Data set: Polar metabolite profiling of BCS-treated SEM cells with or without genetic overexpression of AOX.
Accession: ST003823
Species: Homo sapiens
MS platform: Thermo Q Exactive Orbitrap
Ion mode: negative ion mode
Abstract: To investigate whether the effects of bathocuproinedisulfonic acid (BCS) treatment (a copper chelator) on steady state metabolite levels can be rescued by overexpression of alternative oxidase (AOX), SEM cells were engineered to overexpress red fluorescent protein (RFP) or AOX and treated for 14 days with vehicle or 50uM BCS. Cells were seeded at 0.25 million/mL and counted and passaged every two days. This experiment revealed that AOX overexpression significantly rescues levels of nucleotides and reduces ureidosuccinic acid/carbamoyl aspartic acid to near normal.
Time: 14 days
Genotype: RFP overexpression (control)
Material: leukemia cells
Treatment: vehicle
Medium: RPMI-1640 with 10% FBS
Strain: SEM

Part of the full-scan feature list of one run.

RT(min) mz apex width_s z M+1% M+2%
2.16 254.023 5.5e4 7 - - -
2.16 272.062 4.0e5 6 1 11 11
2.16 214.018 2.6e5 9 - - -
2.16 214.181 1.8e5 9 - - -
2.16 136.040 1.7e5 18 - - -
2.16 154.006 1.6e5 6 - - -
2.16 151.010 1.4e5 9 - - -
2.16 170.985 1.3e5 7 - - -
2.16 307.112 1.2e5 7 - - -
2.16 465.018 1.2e5 6 1 16 -
2.16 272.050 1.1e5 11 - - -
2.16 284.050 1.1e5 6 - - -
2.16 135.971 1.0e5 57 - - -
2.16 438.992 8.1e4 13 1 16 -
2.16 239.140 7.4e4 22 - - -
2.16 389.126 6.6e4 9 - - -
2.16 181.087 5.5e4 13 - - -
2.18 302.061 6.9e5 16 1 17 -
2.18 254.052 1.2e5 7 - - -
2.18 517.989 1.1e5 9 - - -
2.19 393.981 8.6e5 7 1 13 6
2.19 197.996 6.1e5 9 1 10 32
2.19 224.039 3.1e5 6 1 12 -
2.19 185.118 2.9e5 15 - - -
2.19 285.219 2.1e5 7 1 21 -
2.19 141.092 2.0e5 21 - - -
2.19 225.150 1.8e5 8 - - -
2.19 268.028 1.4e5 6 - - -
2.19 213.023 1.3e5 6 - - -
2.19 149.036 1.1e5 7 - - -
2.19 349.992 8.9e4 7 - - -
2.19 241.192 7.9e4 7 - - -
2.19 213.077 7.3e4 28 - - -
2.19 139.076 6.6e4 13 - - -
2.19 201.150 6.5e4 9 - - -
2.19 100.986 6.2e4 18 - - -
2.19 199.984 5.4e4 6 - - -
2.19 151.051 5.4e4 6 - - -
2.21 321.001 1.2e5 8 - - -
2.21 182.038 5.5e5 9 - - -
2.21 184.017 2.0e5 9 - - -
2.21 184.035 1.7e5 9 - - -
2.21 268.073 1.6e5 5 - - -
2.21 289.932 1.2e5 6 - - -
2.21 243.174 1.2e5 6 - - -
2.21 728.563 1.0e5 19 - - -
2.21 103.040 1.0e5 30 - - -
2.21 260.493 7.9e4 5 - - -
2.21 168.103 6.2e4 6 - - -
2.23 448.307 5.6e5 7 1 31 8
2.23 413.064 3.9e5 6 1 22 8
2.23 366.063 3.1e5 7 1 27 12
2.23 233.039 7.2e4 7 - - -
2.23 521.993 6.6e4 8 - - -
2.24 312.055 5.6e5 8 1 12 -
2.24 295.898 4.9e5 9 1 7 30
2.24 322.073 2.8e5 6 1 17 -
2.24 159.103 1.4e5 21 - - -
2.24 213.113 9.8e4 18 - - -
2.24 113.061 8.0e4 18 - - -
2.24 700.532 7.0e4 12 - - -
2.24 570.041 6.5e4 6 - - -
2.24 551.940 6.3e4 10 - - -
2.24 261.492 6.3e4 6 - - -
2.24 245.139 5.4e4 7 - - -
2.26 681.047 1.3e5 6 1 32 -
2.26 265.029 2.1e5 6 - - -
2.26 268.065 2.0e5 6 - - -
2.26 536.044 1.6e5 6 1 15 -
2.26 117.056 7.0e4 13 - - -
2.29 468.953 2.6e5 4 - - -
2.29 318.985 2.6e5 6 1 12 -
2.29 207.012 2.5e5 7 - - -
2.29 170.028 1.9e5 10 - - -
2.29 127.076 1.8e5 28 - - -
2.29 185.028 1.7e5 7 - - -
2.29 145.087 1.7e5 10 - - -
2.29 514.284 1.3e5 6 1 33 -
2.29 111.045 1.1e5 12 - - -
2.29 285.995 1.1e5 7 - - -
2.29 535.023 9.2e4 6 - - -
2.29 287.992 5.4e4 4 - - -
2.31 513.994 7.4e4 6 - - -
2.31 171.103 8.6e5 16 1 10 -
2.31 279.992 6.8e5 6 1 13 -
2.31 561.970 4.0e5 6 1 27 11
2.31 237.124 3.9e5 27 1 16 -
2.31 178.984 3.6e5 13 - - -
2.31 163.077 3.1e5 7 - - -
2.31 449.048 2.5e5 5 1 16 -
2.31 241.085 1.9e5 4 - - -
2.31 150.020 1.7e5 7 - - -
2.31 547.077 1.7e5 6 - - -
2.31 423.965 1.4e5 6 - - -
2.31 154.087 1.4e5 10 - - -
2.31 547.953 1.3e5 6 - - -
2.31 381.092 1.2e5 4 - - -
2.31 425.081 1.1e5 4 - - -
2.31 285.126 1.0e5 4 - - -
2.31 355.224 1.0e5 6 - - -
